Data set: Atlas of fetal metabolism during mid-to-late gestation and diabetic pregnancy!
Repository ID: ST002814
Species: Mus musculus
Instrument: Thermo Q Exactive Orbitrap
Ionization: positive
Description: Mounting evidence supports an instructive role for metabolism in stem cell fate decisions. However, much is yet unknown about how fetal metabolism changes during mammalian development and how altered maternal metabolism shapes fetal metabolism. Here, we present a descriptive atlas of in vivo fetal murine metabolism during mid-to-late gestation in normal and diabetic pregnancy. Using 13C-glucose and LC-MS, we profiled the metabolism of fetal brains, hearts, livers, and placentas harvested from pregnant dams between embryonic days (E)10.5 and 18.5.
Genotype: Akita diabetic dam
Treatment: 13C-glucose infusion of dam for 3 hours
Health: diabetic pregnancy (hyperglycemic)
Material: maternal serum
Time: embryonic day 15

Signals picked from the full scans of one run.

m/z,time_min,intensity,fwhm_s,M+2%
670.7219,16.94,4.5e4,30,-
659.7311,16.94,4.4e4,33,-
652.7436,16.94,4.2e4,33,-
200.8854,16.94,4.1e4,26,-
490.7566,16.94,4.1e4,30,-
506.7300,16.94,4.0e4,16,-
648.7055,16.94,3.9e4,16,-
462.7400,16.94,3.8e4,13,-
752.6672,16.94,3.4e4,33,-
266.8167,16.94,2.6e4,20,-
160.8790,16.99,3.4e5,37,-
388.8020,16.99,3.3e5,36,-
330.8622,16.99,2.6e5,40,-
450.8025,16.99,2.4e5,36,-
324.8286,16.99,2.1e5,33,-
696.7401,16.99,2.1e5,36,-
550.7583,16.99,1.8e5,33,-
164.8971,16.99,1.7e5,43,-
144.9223,16.99,1.5e5,20,-
144.9328,16.99,1.4e5,43,-
444.7686,16.99,1.3e5,30,-
488.7583,16.99,1.2e5,33,-
634.7400,16.99,1.0e5,33,-
160.9281,16.99,9.9e4,23,-
124.9434,16.99,9.7e4,46,-
676.7571,16.99,9.1e4,30,-
734.6965,16.99,8.8e4,33,-
880.6781,16.99,7.9e4,36,-
144.9505,16.99,7.8e4,43,-
575.8060,16.99,7.7e4,33,-
698.7387,16.99,6.8e4,33,-
834.6503,16.99,6.8e4,27,-
468.7742,16.99,6.7e4,33,-
593.7797,16.99,6.2e4,30,-
286.8345,16.99,5.6e4,30,-
176.8814,16.99,5.0e4,57,-
651.7447,16.99,4.9e4,33,-
286.8730,16.99,4.8e4,36,-
736.6944,16.99,4.6e4,27,-
224.8990,16.99,4.1e4,23,-
898.6489,16.99,4.0e4,26,-
268.8688,16.99,3.9e4,40,-
772.6500,16.99,3.3e4,26,-
446.7665,16.99,3.3e4,23,-
284.8750,17.05,3.2e5,36,-
224.9117,17.05,1.5e5,27,-
144.9744,17.05,1.5e5,27,-
534.7845,17.05,1.5e5,36,-
144.8821,17.05,1.5e5,40,-
356.8544,17.05,1.3e5,17,-
208.9380,17.05,1.1e5,23,-
267.8679,17.05,9.7e4,36,-
160.8876,17.05,8.6e4,34,-
510.7401,17.05,8.3e4,33,-
144.9159,17.05,7.8e4,20,-
514.8009,17.05,7.0e4,33,-
160.9297,17.05,5.7e4,20,-
160.8814,17.05,5.6e4,31,-
552.7564,17.05,5.2e4,33,-
864.7030,17.05,4.8e4,20,-
798.6940,17.05,4.8e4,33,-
643.7580,17.05,4.7e4,30,-
564.8369,17.05,4.4e4,14,-
702.7487,17.05,4.3e4,13,-
635.7708,17.05,3.8e4,30,-
130.9575,17.05,3.7e4,13,-
413.8497,17.05,3.6e4,17,-
562.7785,17.05,3.5e4,33,-
176.8606,17.05,3.1e4,44,-
112.9797,17.11,1.6e5,23,-
152.9718,17.11,6.0e4,20,-
144.9380,17.11,6.0e4,40,-
160.9106,17.11,4.7e4,47,-
89.0688,17.11,3.4e4,27,-
184.9279,17.11,2.7e4,13,-
144.9472,17.16,1.6e5,20,-
160.9150,17.16,6.4e4,40,-
160.8853,17.22,5.4e4,31,-
166.1069,17.22,1.6e4,339,-
326.8525,17.27,1.4e4,20,-
176.9013,17.33,1.6e5,27,-
176.8114,17.33,1.1e5,60,-
94.9401,17.33,8.8e4,27,-
94.9337,17.33,4.2e4,20,-
162.9227,17.33,3.0e4,27,-
176.8574,17.33,2.7e4,24,-
164.9031,17.33,2.3e4,20,-
423.8157,17.33,2.0e4,17,-
216.8779,17.33,1.8e4,14,-
230.1392,17.33,1.7e4,106,-
675.7049,17.33,1.6e4,34,-
622.7242,17.39,3.0e5,24,49
176.8509,17.39,1.3e5,20,-
560.7243,17.39,1.2e5,24,-
744.6620,17.39,9.0e4,24,-
562.7224,17.39,5.6e4,20,-
176.8420,17.39,4.4e4,14,-
498.7244,17.39,4.2e4,24,-
844.6171,17.39,4.1e4,20,-
846.6156,17.39,3.5e4,13,-
808.6603,17.39,2.9e4,17,-
464.7645,17.39,2.9e4,20,-
198.8978,17.39,2.7e4,27,-
178.9356,17.39,2.6e4,24,-
461.7714,17.39,2.2e4,13,-
930.5964,17.39,1.8e4,14,-
180.8708,17.45,2.4e5,27,-
476.7422,17.45,2.3e5,24,-
234.8389,17.45,2.3e5,27,-
316.7841,17.45,2.3e5,24,-
538.7423,17.45,2.0e5,24,-
638.6980,17.45,1.6e5,27,55
660.6799,17.45,1.3e5,24,54
176.8683,17.45,1.3e5,17,-
176.9364,17.45,1.2e5,27,-
414.7421,17.45,1.1e5,24,-
240.8728,17.45,1.0e5,30,-
478.7402,17.45,1.0e5,24,-
722.6796,17.45,8.1e4,24,-
540.7402,17.45,7.2e4,24,-
370.7523,17.45,7.2e4,24,-
760.6355,17.45,6.3e4,30,65
576.6977,17.45,5.8e4,27,-
738.6528,17.45,5.3e4,27,-
94.9330,17.45,5.1e4,23,-
280.8266,17.45,4.9e4,24,-
822.6359,17.45,4.8e4,27,-
416.7400,17.45,4.7e4,20,-
176.9068,17.45,4.6e4,24,-
94.9264,17.45,4.2e4,23,-
724.6785,17.45,4.2e4,20,-
172.9188,17.45,3.9e4,73,-
436.7236,17.45,3.9e4,17,-
380.7820,17.45,3.7e4,24,-
176.8851,17.45,3.6e4,27,-
232.0395,17.45,3.5e4,82,-
860.5914,17.45,3.4e4,23,-
782.6166,17.45,3.3e4,20,-
178.8467,17.45,3.3e4,33,-
578.6962,17.45,3.2e4,20,-
824.6344,17.45,3.0e4,23,-
944.5731,17.45,2.9e4,20,-
598.6795,17.45,2.9e4,20,-
372.7505,17.45,2.7e4,20,-
342.8261,17.45,2.7e4,24,-
176.8876,17.45,2.3e4,27,-
139.9223,17.45,2.1e4,23,-
664.6782,17.45,2.1e4,20,-
726.6803,17.45,2.1e4,17,-
96.9339,17.45,2.0e4,17,-
840.6071,17.45,2.0e4,27,-
514.6976,17.45,1.9e4,17,-
922.5914,17.45,1.9e4,20,-
500.7221,17.45,1.8e4,17,-
592.7231,17.45,1.8e4,24,-
138.9012,17.45,1.7e4,27,-
442.7827,17.45,1.7e4,13,-
882.5706,17.45,1.7e4,20,-
776.6616,17.45,1.3e4,24,-
176.8670,17.50,1.3e5,24,-
94.9195,17.50,8.9e4,24,-
176.8145,17.50,6.5e4,34,-
94.9060,17.50,5.9e4,34,-
676.6537,17.50,5.5e4,30,-
740.6523,17.50,3.6e4,27,-
678.6518,17.50,3.3e4,24,-
318.7820,17.50,3.1e4,20,-
254.8641,17.50,2.5e4,62,-
838.6094,17.50,2.5e4,27,-
862.5899,17.50,2.4e4,30,-
178.8645,17.50,2.4e4,17,-
946.5707,17.50,2.3e4,20,-
776.6094,17.50,2.0e4,34,-
480.7378,17.50,1.9e4,17,-
798.5907,17.50,1.8e4,27,-
610.6989,17.50,1.8e4,30,-
421.1714,17.50,1.5e4,55,-
691.6789,17.50,1.5e4,27,-
794.6367,17.50,1.2e4,20,-
176.8985,17.56,1.2e5,17,-
288.0055,17.56,9.1e4,58,-
243.9796,17.56,8.1e4,81,-
198.9221,17.56,5.4e4,69,-
94.9324,17.56,3.6e4,27,-
711.6557,17.56,1.5e4,13,-
290.0032,17.56,1.4e4,38,-
245.9779,17.56,1.4e4,23,-
834.6247,17.56,1.4e4,17,-
199.8925,17.56,1.1e4,17,-
898.5467,17.56,1.0e4,27,-
143.9263,17.61,2.1e4,40,-
742.6541,17.61,1.7e4,33,-
778.6073,17.61,1.5e4,30,-
192.1589,17.61,1.3e4,428,-
277.0936,17.67,4.7e4,102,-
160.9564,17.67,1.9e4,24,-
619.6872,17.67,1.2e4,20,-
650.6879,17.67,1.2e4,27,-
146.9798,17.67,6.6e3,204,-
176.9388,17.72,3.8e4,24,-
157.9790,17.78,1.2e4,67,-
213.0936,17.78,9.7e3,21,-
653.6921,17.84,7.5e3,21,-
95.0606,17.84,5.0e3,288,-
117.1022,17.89,6.2e3,288,-
212.0611,17.95,2.6e4,51,-
212.0117,17.95,2.5e4,31,-
212.1291,18.02,3.1e4,21,-
118.0501,18.02,5.6e3,151,-
866.5978,18.02,5.3e3,21,-
666.6877,18.07,7.0e3,25,-
402.7806,18.14,7.3e3,25,-
376.8009,18.14,5.7e3,14,-
324.8288,18.14,4.7e3,18,-
730.6876,18.14,4.7e3,22,-
215.1569,18.14,3.8e3,29,-
320.8354,18.19,1.7e4,33,-
332.8408,18.19,1.1e4,29,-
212.8511,18.19,9.8e3,57,-
360.8277,18.19,6.4e3,18,-
592.7745,18.19,6.1e3,32,-
174.9170,18.19,5.2e3,32,-
712.7131,18.19,5.1e3,18,-
387.9614,18.19,4.9e3,21,-
212.0143,18.26,2.5e4,33,-
238.8903,18.26,2.5e4,36,-
250.8960,18.26,1.1e4,32,-
212.9111,18.26,8.0e3,29,-
490.8204,18.26,7.9e3,22,-
388.8022,18.26,7.1e3,36,-
612.7580,18.26,7.0e3,29,-
390.8642,18.26,5.0e3,29,-
234.8329,18.26,4.9e3,18,-
187.0958,18.26,4.5e3,47,-
368.8180,18.26,4.1e3,15,-
316.8671,18.32,1.1e4,33,-
410.8175,18.32,9.8e3,29,-
268.8626,18.32,8.5e3,40,-
516.8410,18.32,8.3e3,29,-
282.8796,18.32,7.4e3,29,-
398.8140,18.32,7.0e3,32,-
266.9060,18.32,6.9e3,51,-
354.8231,18.32,5.0e3,18,-
414.7882,18.32,5.0e3,22,-
450.8027,18.32,4.6e3,15,-
266.8645,18.37,5.4e4,40,-
156.9450,18.37,3.1e4,54,-
212.1741,18.37,2.9e4,18,-
328.8645,18.37,2.5e4,43,-
196.8773,18.37,1.7e4,43,-
174.8954,18.37,1.2e4,43,-
200.9349,18.37,1.1e4,54,-
294.8848,18.37,7.1e3,33,-
304.8615,18.37,6.6e3,25,-
118.1001,18.37,6.4e3,288,-
144.9461,18.37,5.3e3,32,-
236.8696,18.37,4.6e3,18,-
91.0539,18.37,4.3e3,14,-
151.0861,18.37,4.0e3,40,-
119.0854,18.37,3.6e3,22,-
142.0261,18.44,2.6e4,97,-
394.8444,18.44,2.1e4,40,-
211.9564,18.44,1.8e4,54,-
222.9166,18.44,1.8e4,54,-
350.8465,18.44,1.2e4,43,-
212.9401,18.44,1.0e4,61,-
372.8618,18.44,9.6e3,36,-
574.8022,18.44,9.5e3,33,-
244.9242,18.44,8.9e3,51,-
278.9109,18.44,8.3e3,62,-
412.8464,18.44,7.9e3,39,-
322.9012,18.44,7.7e3,87,-
290.8829,18.44,7.3e3,76,-
300.8934,18.44,7.1e3,50,-
328.8728,18.44,7.1e3,36,-
450.8386,18.44,6.9e3,32,-
371.9877,18.44,6.8e3,29,-
476.7919,18.44,6.6e3,32,-
196.9373,18.44,6.1e3,54,-
344.8821,18.44,5.8e3,32,-
492.7659,18.44,5.6e3,22,-
351.1300,18.44,5.0e3,61,-
208.9379,18.44,4.7e3,21,-
472.8203,18.44,4.7e3,22,-
218.8591,18.44,4.6e3,14,-
145.9304,18.44,4.5e3,40,-
372.8284,18.44,4.5e3,22,-
470.7855,18.44,4.1e3,18,-
238.9193,18.44,3.8e3,25,-
212.1048,18.49,2.1e4,71,-
234.9219,18.49,1.7e4,58,-
235.9560,18.49,1.2e4,68,-
290.9088,18.49,7.5e3,58,-
406.8497,18.49,6.8e3,36,-
500.8672,18.49,6.3e3,40,-
112.9798,18.49,5.1e3,29,-
416.8537,18.49,4.9e3,68,-
556.8031,18.49,4.7e3,22,-
558.8281,18.49,4.4e3,25,-
184.9195,18.56,1.1e5,68,-
212.0624,18.56,3.4e4,22,-
272.0318,18.56,2.0e4,72,-
158.9215,18.56,1.6e4,83,-
454.8111,18.56,1.3e4,58,-
228.0059,18.56,8.2e3,68,-
182.9484,18.56,5.5e3,50,-
312.0242,18.56,5.3e3,40,-
144.9080,18.56,4.7e3,32,-
456.8086,18.56,4.5e3,18,-
144.9731,18.56,4.2e3,32,-
250.8906,18.62,2.8e4,65,-
289.9328,18.62,2.5e4,101,-
312.8987,18.62,1.8e4,94,-
180.9034,18.62,1.7e4,83,-
218.0417,18.62,1.4e4,86,-
212.0539,18.62,7.6e3,22,-
356.0138,18.62,6.8e3,58,-
219.0260,18.62,6.6e3,94,-
374.8904,18.62,3.7e3,15,-
290.9167,18.68,1.3e4,126,-
312.8905,18.68,1.3e4,72,-
228.9092,18.68,7.4e3,58,-
313.9324,18.68,6.9e3,256,-
316.8957,18.68,5.7e3,83,-
212.1765,18.74,3.4e4,26,-
367.9098,18.74,1.5e4,180,-
334.8726,18.74,6.8e3,61,-
396.8723,18.74,6.1e3,36,-
220.8955,18.74,5.3e3,54,-
460.8182,18.74,5.0e3,57,-
211.0668,18.74,4.9e3,86,-
560.7750,18.74,4.7e3,36,-
377.9953,18.74,4.5e3,25,-
236.8981,18.74,4.3e3,44,-
216.1226,18.74,4.0e3,58,-
434.8653,18.79,1.9e4,180,-
356.8882,18.79,1.8e4,90,-
210.0713,18.79,5.6e3,115,-
182.0283,18.79,3.5e3,18,-
390.8755,18.86,2.0e4,137,-
378.8721,18.86,1.5e4,266,-
277.1980,18.86,7.4e3,151,-
421.3202,18.86,5.2e3,288,-
544.8013,18.86,5.1e3,79,-
118.0522,18.86,5.1e3,39,-
538.7957,18.86,4.3e3,72,-
204.1591,18.86,4.1e3,69,-
274.9094,18.86,4.1e3,44,-
212.0619,18.92,3.3e4,18,-
438.8376,18.92,1.9e4,276,-
175.1184,18.92,1.1e4,244,-
212.1636,18.92,6.3e3,250,-
171.0883,18.92,5.0e3,69,-
432.2358,18.92,5.0e3,65,-
484.8932,18.92,3.6e3,61,-
143.0699,18.92,3.4e3,29,-
159.1013,18.98,4.1e3,50,-
468.8526,19.04,8.3e3,169,-
394.8728,19.04,6.7e3,239,-
177.0854,19.04,4.1e3,115,-
215.1568,19.04,3.9e3,22,-
168.9455,19.10,6.7e4,266,-
212.1280,19.10,3.9e4,90,-
228.1951,19.10,8.4e3,198,-
391.9095,19.10,6.4e3,165,-
147.0759,19.10,5.2e3,274,-
187.0956,19.10,4.3e3,61,-
161.0496,19.10,4.0e3,40,-
439.8365,19.10,3.9e3,43,-
212.0124,19.16,3.5e4,39,-
234.9169,19.16,1.6e4,258,-
228.9501,19.16,1.2e4,249,-
206.9429,19.16,9.9e3,252,-
180.9635,19.16,6.9e3,242,-
235.1165,19.16,4.8e3,253,-
318.8995,19.16,4.2e3,79,-
250.9323,19.22,5.9e3,249,-
540.8291,19.22,4.4e3,97,-
362.0215,19.22,4.3e3,68,-
151.0861,19.22,4.1e3,61,-
300.2003,19.22,4.1e3,61,-
91.0544,19.22,3.9e3,50,-
89.0712,19.28,5.1e3,268,-
91.0539,19.28,4.0e3,33,-
238.1790,19.34,5.3e3,216,-
271.2254,19.34,3.6e3,32,-
213.0936,19.39,1.6e4,83,-
552.8338,19.39,6.3e3,245,-
300.9092,19.39,3.8e3,25,-
198.1229,19.39,3.7e3,25,-
212.0515,19.46,9.6e3,122,-
144.0425,19.46,6.4e3,267,-
360.8637,19.52,4.4e3,54,-
206.1018,19.52,3.8e3,61,-
164.9295,19.58,2.3e4,255,-
274.9351,19.58,7.8e3,245,-
522.8209,19.58,5.0e3,241,-
328.9087,19.58,4.5e3,61,-
242.9060,19.58,4.2e3,47,-
332.0522,19.58,3.5e3,72,-
